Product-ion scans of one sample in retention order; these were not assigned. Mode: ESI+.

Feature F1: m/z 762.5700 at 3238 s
m/z | height (%)
--- | ---
184.1245 | 89
185.0578 | 25
186.2163 | 30
187.2035 | 6
524.6057 | 1
577.7072 | 100
579.9276 | 1
621.7205 | 7
645.7826 | 1
704.2313 | 2
719.6324 | 5
744.8496 | 2

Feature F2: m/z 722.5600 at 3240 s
m/z | height (%)
--- | ---
184.1263 | 100
185.1062 | 22
186.0911 | 4
255.2909 | 4
256.2686 | 2
284.3405 | 2
362.3883 | 1
388.4579 | 1
597.6719 | 22
598.6442 | 14
704.7362 | 1

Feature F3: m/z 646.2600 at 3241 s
m/z | height (%)
--- | ---
365.2447 | 12
387.4088 | 4
424.7943 | 5
480.6948 | 5
483.7038 | 11
506.9524 | 7
534.8431 | 6
548.6328 | 6
553.8691 | 5
568.8275 | 5
571.8286 | 14
586.7859 | 5
589.7498 | 19
590.6319 | 7
599.8988 | 7
603.7482 | 5
609.8069 | 6
611.9517 | 5
614.5518 | 6
627.9511 | 42
628.8036 | 100
629.6301 | 65

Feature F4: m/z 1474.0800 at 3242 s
m/z | height (%)
--- | ---
714.7632 | 46
715.8191 | 40
716.7869 | 79
717.9663 | 2
728.8358 | 8
729.8680 | 8
730.8320 | 12
742.3049 | 2
743.0306 | 10
758.7987 | 100
759.8816 | 60
760.9122 | 13
772.7874 | 12
773.9066 | 11
845.1273 | 2
882.9323 | 3
898.9320 | 2
899.9536 | 4
942.0226 | 6
943.9789 | 3
1414.5168 | 3
1415.7999 | 6

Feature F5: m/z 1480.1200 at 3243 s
m/z | height (%)
--- | ---
720.7739 | 73
721.7766 | 85
722.7939 | 18
732.7871 | 2
733.8038 | 3
734.8351 | 11
735.8149 | 12
736.7489 | 3
746.8324 | 3
747.8082 | 3
758.8015 | 81
759.8049 | 100
760.7950 | 23
772.8231 | 11
773.8205 | 16
774.8038 | 4
903.8848 | 4
904.8514 | 6
941.8699 | 4
942.9081 | 5
1420.3040 | 9
1421.4987 | 5

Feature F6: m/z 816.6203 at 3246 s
m/z | height (%)
--- | ---
341.6642 | 1
629.8969 | 8
630.8862 | 15
631.8745 | 100
633.2125 | 1
682.1846 | 1
758.8385 | 61
771.9641 | 2
798.1432 | 1

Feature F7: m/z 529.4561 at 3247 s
m/z | height (%)
--- | ---
205.2603 | 9
220.2210 | 16
221.2434 | 19
347.2231 | 11
366.8173 | 7
384.6986 | 22
398.6886 | 10
403.3920 | 14
413.4723 | 33
414.1961 | 19
427.8472 | 20
454.7654 | 10
472.6741 | 8
473.4982 | 33
482.5271 | 12
486.5555 | 16
493.7224 | 11
495.7883 | 9
510.7751 | 28
511.6820 | 100
512.5161 | 60
521.2243 | 11

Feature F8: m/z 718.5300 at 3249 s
m/z | height (%)
--- | ---
184.1639 | 6
575.7249 | 12
576.7448 | 40
577.6934 | 100
578.3875 | 4

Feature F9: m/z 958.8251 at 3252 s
m/z | height (%)
--- | ---
226.2630 | 23
309.3716 | 42
330.3135 | 36
356.3768 | 28
451.3867 | 25
603.7460 | 64
628.7512 | 20
631.8127 | 39
643.6919 | 20
692.7262 | 36
716.9053 | 41
758.1512 | 72
758.9437 | 46
759.7860 | 27
776.9901 | 25
790.9119 | 30
791.9869 | 33
793.9052 | 38
854.4246 | 58
900.8257 | 49
926.9395 | 57
940.9222 | 100

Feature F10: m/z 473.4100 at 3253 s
m/z | height (%)
--- | ---
89.0594 | 2
106.9974 | 1
117.0976 | 1
118.0903 | 1
132.1021 | 4
135.0807 | 27
136.0448 | 10
137.1020 | 8
183.2146 | 1
193.1129 | 1
203.2411 | 2
247.2206 | 14
248.2375 | 19
249.2967 | 17
314.1711 | 1
315.0736 | 2
361.4046 | 100
417.4198 | 19
454.6773 | 2
455.5389 | 11
456.4602 | 5

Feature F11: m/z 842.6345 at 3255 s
m/z | height (%)
--- | ---
184.1548 | 14
587.9012 | 3
655.8409 | 13
656.8461 | 14
657.8420 | 100
658.7694 | 2
784.0262 | 2
784.8658 | 12
824.9917 | 8

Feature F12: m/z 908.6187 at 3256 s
m/z | height (%)
--- | ---
227.2717 | 43
255.2479 | 100
268.2904 | 41
308.2101 | 28
437.8851 | 39
438.7080 | 97
584.8727 | 37
604.2025 | 39
604.8561 | 57
608.6625 | 31
652.7737 | 52
722.7263 | 52
723.9828 | 30
758.8037 | 92
768.6614 | 30
796.8760 | 30
814.8987 | 29
850.9828 | 35
858.8635 | 35
874.0217 | 37
891.1532 | 86
892.0592 | 40

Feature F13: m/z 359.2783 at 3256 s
m/z | height (%)
--- | ---
89.0227 | 9
117.0887 | 4
131.0945 | 3
135.0392 | 65
145.1094 | 10
149.1622 | 4
159.1441 | 4
169.1963 | 3
171.1150 | 4
183.0814 | 3
213.2404 | 3
215.2105 | 6
240.1700 | 5
241.2621 | 5
245.8017 | 10
247.2442 | 100
263.3167 | 4
267.2491 | 6
285.1975 | 3
299.2885 | 9
303.3129 | 4
316.3657 | 4

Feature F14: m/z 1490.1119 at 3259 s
m/z | height (%)
--- | ---
730.8898 | 1
732.0358 | 4
732.8201 | 81
733.7203 | 2
746.8180 | 15
758.8114 | 100
759.7807 | 3
772.8384 | 14
784.8421 | 2
817.9525 | 2
844.0829 | 2
915.9828 | 6
941.9697 | 6
1431.4203 | 7

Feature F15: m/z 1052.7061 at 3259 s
m/z | height (%)
--- | ---
530.7683 | 1
548.7356 | 36
566.7850 | 13
710.8256 | 5
728.9126 | 2
872.9396 | 8
890.4633 | 6
891.0659 | 12
923.3934 | 1
1016.3455 | 1
1034.9846 | 100
1036.1246 | 2

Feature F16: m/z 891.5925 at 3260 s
m/z | height (%)
--- | ---
232.9910 | 1
549.9971 | 1
583.5986 | 3
607.5057 | 4
625.5649 | 1
630.7283 | 2
631.7157 | 48
632.4089 | 2
746.9993 | 3
758.8430 | 7
759.7975 | 38
760.8179 | 100
798.1947 | 1
832.0226 | 1
832.8510 | 2
835.3990 | 1
856.9265 | 1
859.8705 | 2
873.8568 | 11

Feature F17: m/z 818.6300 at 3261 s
m/z | height (%)
--- | ---
184.1021 | 100
184.8393 | 5
563.7964 | 2
605.9323 | 1
631.8354 | 5
632.8524 | 3
633.8514 | 35
720.8679 | 1
733.8070 | 2
759.7344 | 2
760.8723 | 3
800.8040 | 24

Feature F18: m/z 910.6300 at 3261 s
m/z | height (%)
--- | ---
307.3817 | 9
386.4185 | 6
517.5411 | 5
575.8317 | 10
583.8336 | 6
587.7439 | 6
605.9389 | 10
630.3562 | 5
716.7373 | 100
724.7667 | 60
725.7112 | 5
793.9362 | 8
820.9214 | 24
835.0548 | 6
850.8988 | 5
852.0598 | 7
852.9851 | 44
855.1528 | 5
875.9734 | 5
878.9999 | 19
892.9241 | 14
894.1301 | 5

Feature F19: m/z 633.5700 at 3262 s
m/z | height (%)
--- | ---
161.2081 | 12
235.2979 | 10
290.7169 | 12
329.3889 | 22
342.6597 | 17
540.9645 | 10
541.8483 | 15
558.7607 | 51
559.7747 | 100
575.9190 | 9
576.8314 | 26
577.7463 | 44
614.8929 | 10
615.9304 | 30

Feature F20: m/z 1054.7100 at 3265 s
m/z | height (%)
--- | ---
270.3347 | 3
548.6704 | 8
549.8293 | 14
550.8469 | 14
567.5026 | 5
710.9502 | 2
712.9044 | 2
716.3440 | 2
730.7615 | 2
873.0568 | 4
874.0138 | 3
874.9927 | 11
892.0544 | 2
892.9449 | 9
913.1667 | 2
978.9731 | 2
995.6687 | 2
996.8232 | 2
1023.0500 | 4
1036.2040 | 7
1036.9922 | 100
1037.7604 | 4

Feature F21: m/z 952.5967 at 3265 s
m/z | height (%)
--- | ---
133.0855 | 5
179.1694 | 6
181.2242 | 5
184.0734 | 14
215.8026 | 6
227.2001 | 10
255.2315 | 100
256.2345 | 53
257.2373 | 6
283.2664 | 7
286.8865 | 5
309.2784 | 64
310.2814 | 45
311.2853 | 9
335.7324 | 5
345.3312 | 5
495.7978 | 5
500.7721 | 5
584.1106 | 5
609.1716 | 5
686.6696 | 5
750.0054 | 5

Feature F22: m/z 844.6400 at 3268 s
m/z | height (%)
--- | ---
184.1598 | 61
185.2073 | 24
246.2458 | 10
560.5057 | 7
564.0634 | 7
589.8772 | 8
603.9504 | 9
632.4109 | 15
649.3992 | 17
657.9658 | 8
659.0153 | 8
659.9158 | 100
660.7196 | 7
671.6417 | 8
758.8896 | 36
759.9309 | 69
785.0076 | 7
785.7710 | 34
786.9214 | 67
809.7875 | 8
812.8176 | 9
827.0057 | 49

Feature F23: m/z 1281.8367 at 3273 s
m/z | height (%)
--- | ---
466.6965 | 10
497.2384 | 8
746.9749 | 40
758.8719 | 75
785.6469 | 55
786.8423 | 67
796.7773 | 36
819.1234 | 18
829.1892 | 40
883.5164 | 9
898.8665 | 24
916.1237 | 53
991.2061 | 100
1027.0060 | 11
1030.8650 | 13
1078.1556 | 30
1102.5396 | 11
1128.9977 | 28
1160.1165 | 7
1189.2086 | 7
1196.6101 | 8
1235.8013 | 41

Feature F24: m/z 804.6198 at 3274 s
m/z | height (%)
--- | ---
184.0973 | 100
184.8534 | 6
246.2786 | 3
447.6689 | 3
504.6524 | 3
522.6225 | 2
540.7013 | 3
549.8370 | 3
574.6393 | 2
605.8008 | 9
618.8484 | 9
619.7798 | 64
620.6592 | 2
621.7002 | 7
663.5162 | 8
664.4176 | 4
744.9160 | 4
745.7513 | 44
746.9261 | 10
769.7500 | 4
786.7681 | 21
788.0708 | 6

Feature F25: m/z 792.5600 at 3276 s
m/z | height (%)
--- | ---
184.1361 | 5
605.7757 | 12
606.8044 | 21
607.7788 | 100
608.4658 | 5

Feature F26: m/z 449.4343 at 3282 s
m/z | height (%)
--- | ---
113.1146 | 9
127.0985 | 10
137.1757 | 29
141.1171 | 11
161.1759 | 5
179.2278 | 22
197.2416 | 34
211.2245 | 36
253.3202 | 59
268.3216 | 6
281.3519 | 100
347.4241 | 16
391.7079 | 6
430.6726 | 11
432.7534 | 11

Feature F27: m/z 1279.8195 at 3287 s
m/z | height (%)
--- | ---
522.5376 | 24
591.1725 | 15
600.3582 | 23
617.4303 | 15
624.0166 | 19
637.6937 | 35
690.7740 | 34
697.5243 | 29
759.0641 | 20
784.4033 | 35
786.0348 | 86
876.9700 | 48
900.9779 | 36
987.1136 | 54
988.9766 | 100
1002.0072 | 53
1126.8541 | 31
1174.1444 | 24
1219.2821 | 29
1224.9850 | 51
1234.0930 | 37
1236.7585 | 17

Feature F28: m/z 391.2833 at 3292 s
m/z | height (%)
--- | ---
111.1222 | 1
113.1069 | 26
123.1105 | 2
149.1220 | 93
167.1132 | 20
181.2296 | 1
191.1878 | 2
251.2818 | 2
259.7233 | 2
279.2556 | 100
280.2776 | 3
295.3405 | 1
306.3165 | 1
307.3383 | 3

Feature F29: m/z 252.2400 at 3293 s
m/z | height (%)
--- | ---
113.1319 | 3
138.1404 | 23
138.9060 | 2
153.1783 | 24
180.2003 | 100
180.9963 | 4
195.2412 | 10

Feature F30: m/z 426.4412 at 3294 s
m/z | height (%)
--- | ---
102.1127 | 7
129.1325 | 3
156.2005 | 9
222.1625 | 3
247.1941 | 7
259.2943 | 100
259.8980 | 22
281.1999 | 14
283.2923 | 10
291.3565 | 8
298.2458 | 23
301.0615 | 10
302.3063 | 9
342.3993 | 10
352.3699 | 7
356.7619 | 4
370.4442 | 4
371.9139 | 13
382.3499 | 21
396.6526 | 28
406.8338 | 12
417.9073 | 6

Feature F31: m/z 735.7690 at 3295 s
m/z | height (%)
--- | ---
124.9998 | 2
184.0731 | 100
185.0766 | 9
186.0775 | 5
368.3884 | 15
369.3915 | 16

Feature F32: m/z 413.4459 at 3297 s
m/z | height (%)
--- | ---
147.9337 | 2
167.1372 | 2
203.2441 | 2
235.1001 | 2
245.2632 | 2
285.3578 | 3
296.6976 | 3
297.6838 | 2
313.3423 | 2
315.3587 | 2
319.1359 | 2
326.0611 | 2
329.6679 | 2
337.3571 | 1
350.8192 | 1
369.4545 | 100
371.3184 | 3
377.3293 | 3
381.6746 | 2
394.8426 | 19
395.6834 | 31

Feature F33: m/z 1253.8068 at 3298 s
m/z | height (%)
--- | ---
337.4187 | 21
353.6553 | 18
429.6800 | 27
463.6748 | 18
510.5974 | 21
645.5197 | 20
655.7157 | 18
716.8591 | 46
726.9435 | 22
760.8254 | 100
768.9468 | 19
786.6644 | 39
861.8018 | 48
881.0500 | 40
996.1299 | 22
1028.1111 | 21
1041.1467 | 34
1122.6392 | 26
1197.9438 | 30
1205.5554 | 30
1236.2373 | 29
1237.2494 | 21

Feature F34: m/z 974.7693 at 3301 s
m/z | height (%)
--- | ---
149.0953 | 1
281.2472 | 4
282.2502 | 3
309.2782 | 4
310.2815 | 3
368.3892 | 8
383.1406 | 4
439.2029 | 35
495.2653 | 100
551.3280 | 52
607.3915 | 8
752.2004 | 1
871.3096 | 1

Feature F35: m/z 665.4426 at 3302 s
m/z | height (%)
--- | ---
184.1324 | 3
476.6552 | 3
515.5893 | 3
523.7318 | 4
524.7737 | 8
552.5557 | 6
553.5278 | 8
555.8247 | 3
591.5355 | 4
602.9742 | 6
604.7919 | 7
605.8340 | 3
607.6519 | 15
608.6038 | 74
609.6181 | 100
618.8286 | 3
619.8687 | 8
620.5655 | 8
630.8624 | 14
646.8140 | 20
647.8820 | 39
648.8177 | 13

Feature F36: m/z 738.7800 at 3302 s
m/z | height (%)
--- | ---
120.9661 | 29
145.9976 | 4
146.9816 | 48
164.0082 | 100
176.9724 | 2
184.0730 | 35
185.0767 | 10
186.0759 | 6
279.2675 | 10
281.2637 | 2
317.9607 | 2
370.3890 | 3
533.4916 | 14
551.6311 | 2
555.4735 | 14
563.3619 | 2
575.5027 | 50
597.4846 | 97
615.4903 | 4
627.4753 | 2
679.4671 | 99
695.4612 | 43

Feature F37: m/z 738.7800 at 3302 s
m/z | height (%)
--- | ---
164.1321 | 2
184.1792 | 2
575.8989 | 2
597.7288 | 35
598.6674 | 1
615.7290 | 2
640.8276 | 1
650.8312 | 1
679.7202 | 100
680.7454 | 4
693.9718 | 2
695.0641 | 3
695.7411 | 53
696.7267 | 3
720.7588 | 5

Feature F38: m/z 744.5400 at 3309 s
m/z | height (%)
--- | ---
184.0732 | 100
185.0769 | 21
186.0775 | 9
603.5251 | 10

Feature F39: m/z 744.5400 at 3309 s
m/z | height (%)
--- | ---
184.1180 | 19
185.0680 | 5
186.1732 | 1
601.7548 | 9
602.7991 | 15
603.7236 | 100
604.6647 | 2

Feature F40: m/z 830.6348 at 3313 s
m/z | height (%)
--- | ---
184.1494 | 88
247.2508 | 5
548.7018 | 4
575.7281 | 27
577.8842 | 4
631.9510 | 5
643.9116 | 10
644.9305 | 20
645.8303 | 100
647.8258 | 10
681.8467 | 4
689.6965 | 3
731.8384 | 4
743.8538 | 9
771.7341 | 95
772.8647 | 33
773.5496 | 4
785.2455 | 4
798.9781 | 5
812.8193 | 9
813.7389 | 4
820.7635 | 4

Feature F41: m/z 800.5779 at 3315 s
m/z | height (%)
--- | ---
184.1526 | 23
451.5491 | 1
499.4908 | 2
601.7582 | 5
615.8711 | 8
659.7739 | 100
661.0154 | 1
739.7905 | 1
741.1765 | 2
741.8640 | 8
742.8347 | 60
743.6346 | 2
757.5557 | 2
782.8164 | 33

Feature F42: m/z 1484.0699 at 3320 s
m/z | height (%)
--- | ---
95.0856 | 11
97.1016 | 5
109.1013 | 4
124.1094 | 2
125.0004 | 9
129.1606 | 2
161.1299 | 3
184.0732 | 100
189.1390 | 3
203.2346 | 3
240.2495 | 2
265.2524 | 4
370.1700 | 3
601.5192 | 38
622.1788 | 2
671.9028 | 3
811.5817 | 3
882.9578 | 3
916.2727 | 3
1298.3218 | 4
1403.6571 | 3

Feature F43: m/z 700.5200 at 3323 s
m/z | height (%)
--- | ---
95.0852 | 6
118.8888 | 5
121.1005 | 8
177.1637 | 15
178.1657 | 11
243.2103 | 14
244.2143 | 7
260.8029 | 5
266.2860 | 7
310.2434 | 10
318.8541 | 5
335.2576 | 61
336.2613 | 100
337.2642 | 75
364.2587 | 17
365.2643 | 22
366.2666 | 16
522.3044 | 5
624.6086 | 6
649.3525 | 5
656.3983 | 6
670.2968 | 6

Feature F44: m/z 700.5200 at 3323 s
m/z | height (%)
--- | ---
336.4189 | 24
337.3863 | 13
364.4244 | 79
365.4290 | 100
366.4358 | 50
390.4594 | 5
391.4185 | 6
392.4608 | 3
559.8199 | 2
681.7859 | 14
682.7586 | 34

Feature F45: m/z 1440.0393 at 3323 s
m/z | height (%)
--- | ---
184.0732 | 100
185.0759 | 15
212.0804 | 5
306.8266 | 6
318.7759 | 5
462.3997 | 6
643.3724 | 5
652.8534 | 6
808.3904 | 5
952.6432 | 6
1261.4562 | 7
1263.4081 | 6
1297.5303 | 13
1300.7726 | 6
1309.2179 | 8
1376.8263 | 5

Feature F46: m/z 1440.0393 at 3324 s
m/z | height (%)
--- | ---
364.3992 | 9
557.8214 | 3
601.7666 | 100
602.7502 | 2
693.9466 | 1
698.6831 | 29
718.8331 | 6
719.8392 | 14
720.9183 | 12
721.9753 | 4
733.9685 | 3
734.8807 | 2
735.8451 | 2
741.8280 | 8
742.7897 | 82
747.9068 | 1
964.3290 | 2
965.1438 | 12
990.9860 | 1
1299.4567 | 1
1380.4821 | 2
1403.1785 | 2

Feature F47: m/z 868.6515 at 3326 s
m/z | height (%)
--- | ---
184.1855 | 39
308.3737 | 9
460.6737 | 7
560.8564 | 7
613.7982 | 14
673.7064 | 8
674.8146 | 14
681.8076 | 18
682.9139 | 24
683.8295 | 70
730.7371 | 9
770.9647 | 6
792.8914 | 13
808.8400 | 11
809.8873 | 25
810.9226 | 100
832.2772 | 10
832.9161 | 10
836.9755 | 15
850.7277 | 45
851.7949 | 26
856.8403 | 7

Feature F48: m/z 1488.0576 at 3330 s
m/z | height (%)
--- | ---
557.8217 | 10
603.8187 | 8
605.8208 | 21
698.8495 | 50
704.7972 | 9
716.9235 | 100
718.7889 | 21
719.9380 | 11
730.7114 | 9
742.9418 | 11
746.7170 | 19
756.8024 | 8
768.9670 | 19
769.9240 | 20
772.9208 | 77
783.9210 | 11
784.9462 | 18
786.9390 | 14
790.7821 | 7
939.9529 | 6
1013.0497 | 28
1429.4058 | 9

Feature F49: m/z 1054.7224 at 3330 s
m/z | height (%)
--- | ---
550.7643 | 22
568.7377 | 100
569.6715 | 1
730.7961 | 20
892.1267 | 7
892.9196 | 39
896.9968 | 1
995.2528 | 1
1023.1000 | 3
1036.4618 | 1
1037.1047 | 3

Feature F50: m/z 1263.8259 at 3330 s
m/z | height (%)
--- | ---
340.9404 | 10
342.3896 | 20
480.5662 | 12
602.5881 | 14
629.9340 | 25
630.8214 | 16
647.8940 | 14
648.8168 | 13
742.8451 | 7
772.7227 | 6
811.0974 | 20
907.2264 | 8
908.7992 | 7
965.9418 | 7
972.9701 | 100
1069.6233 | 14
1136.0674 | 15
1175.2155 | 16
1186.9789 | 7
1207.2454 | 16
1220.3881 | 8
1246.2885 | 31

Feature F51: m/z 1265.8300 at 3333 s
m/z | height (%)
--- | ---
307.3553 | 49
310.2468 | 54
420.8084 | 25
448.2946 | 32
654.1658 | 27
682.0012 | 40
738.7604 | 40
769.6041 | 44
774.6465 | 57
794.0746 | 32
795.9232 | 100
798.4764 | 36
899.1426 | 27
971.0674 | 44
972.1158 | 47
975.7496 | 36
995.9126 | 39
1043.8468 | 23
1071.0790 | 26
1216.3389 | 84
1234.3066 | 41
1248.3065 | 27

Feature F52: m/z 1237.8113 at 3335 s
m/z | height (%)
--- | ---
774.4969 | 23
784.8308 | 25
812.0647 | 53
812.8386 | 39
821.8398 | 16
827.7212 | 10
829.7777 | 67
830.9395 | 15
850.0249 | 12
884.4729 | 14
938.7931 | 29
939.7875 | 38
940.8416 | 68
942.8392 | 30
947.1400 | 10
996.9580 | 100
1007.8678 | 18
1051.9918 | 20
1052.9246 | 48
1182.3756 | 21
1186.2726 | 12
1220.5129 | 43

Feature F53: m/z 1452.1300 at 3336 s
m/z | height (%)
--- | ---
716.7635 | 7
717.8513 | 9
718.7802 | 100
719.7067 | 5
720.7573 | 2
730.8860 | 1
731.8098 | 2
732.8046 | 14
733.9636 | 5
734.7949 | 66
735.7694 | 9
736.8268 | 2
748.7748 | 15
749.8392 | 2
803.9598 | 1
819.8578 | 1
858.7668 | 1
901.8237 | 5
902.7900 | 1
917.1511 | 1
917.8761 | 9
1393.4135 | 6

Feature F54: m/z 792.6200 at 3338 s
m/z | height (%)
--- | ---
184.1389 | 6
184.9218 | 1
600.9188 | 1
605.8245 | 15
606.8120 | 21
607.8069 | 100
608.7650 | 4
612.8632 | 20
614.7960 | 3
630.8673 | 5
651.7999 | 13
734.9183 | 4
775.0378 | 2

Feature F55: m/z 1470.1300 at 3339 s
m/z | height (%)
--- | ---
734.8275 | 91
735.7937 | 100
736.7428 | 19
737.3842 | 2
748.7999 | 12
749.8190 | 16
750.8911 | 3
819.9032 | 1
820.9688 | 1
917.8682 | 4
918.9020 | 7
919.9500 | 2
1410.5010 | 4
1411.4778 | 2

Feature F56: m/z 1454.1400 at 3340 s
m/z | height (%)
--- | ---
718.8444 | 92
719.8537 | 100
720.8306 | 21
732.9186 | 10
733.9065 | 14
734.8407 | 54
735.8406 | 68
736.8627 | 14
748.8647 | 11
749.8561 | 15
750.8696 | 3
805.0317 | 1
821.0073 | 1
859.9504 | 1
902.0280 | 3
902.8978 | 5
903.9811 | 1
917.9406 | 6
918.9308 | 11
919.9637 | 2
1394.4194 | 8
1395.5286 | 4

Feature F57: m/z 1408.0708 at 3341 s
m/z | height (%)
--- | ---
660.2754 | 3
674.7093 | 5
690.9501 | 6
692.7982 | 18
732.8337 | 3
734.8174 | 100
758.7913 | 4
786.3420 | 7
825.5515 | 3
960.8268 | 3
979.7325 | 4
1022.6566 | 4
1090.8563 | 6
1156.0684 | 3
1215.8187 | 6
1225.3859 | 3
1290.1150 | 12
1295.2324 | 4
1302.3011 | 4
1308.8228 | 8
1391.3497 | 8
1394.9673 | 3

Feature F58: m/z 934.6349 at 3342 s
m/z | height (%)
--- | ---
274.2861 | 18
308.2864 | 20
322.3851 | 18
325.3556 | 37
335.3886 | 25
373.3259 | 22
387.4326 | 31
504.5851 | 26
545.7060 | 19
655.8289 | 38
734.8987 | 24
749.8456 | 19
813.9457 | 21
840.9835 | 20
843.7269 | 30
864.0300 | 38
874.0342 | 29
876.9192 | 30
899.0533 | 18
902.9872 | 42
916.9636 | 100
917.9941 | 23

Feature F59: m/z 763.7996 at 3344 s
m/z | height (%)
--- | ---
120.9656 | 9
141.1239 | 3
145.9941 | 3
146.9817 | 6
164.0081 | 15
184.0732 | 100
185.0766 | 19
186.0778 | 8
187.8776 | 3
239.2379 | 3
246.7643 | 3
310.9245 | 3
382.4019 | 9
383.4087 | 8
448.8427 | 3
601.5218 | 12
623.4984 | 18
655.6980 | 3
705.4810 | 6
716.2684 | 4
721.4598 | 4
727.4109 | 4

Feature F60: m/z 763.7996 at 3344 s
m/z | height (%)
--- | ---
184.1558 | 12
185.1421 | 4
384.7183 | 4
408.4552 | 1
413.2110 | 1
522.2202 | 1
577.8684 | 6
579.7057 | 37
623.7464 | 100
624.6863 | 4
630.3098 | 2
641.7482 | 5
688.2544 | 2
705.7209 | 52
706.8076 | 5
720.2338 | 2
721.6642 | 44
722.7948 | 4
746.9077 | 3
747.9022 | 1

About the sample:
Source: Homo sapiens
MS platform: LTQ Orbitrap Velos
Study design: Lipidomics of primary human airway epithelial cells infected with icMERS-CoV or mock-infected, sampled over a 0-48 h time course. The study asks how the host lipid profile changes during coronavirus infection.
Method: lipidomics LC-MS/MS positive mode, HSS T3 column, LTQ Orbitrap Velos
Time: 24 h
Treatment: mock infection
Material: primary human airway epithelial cells
Data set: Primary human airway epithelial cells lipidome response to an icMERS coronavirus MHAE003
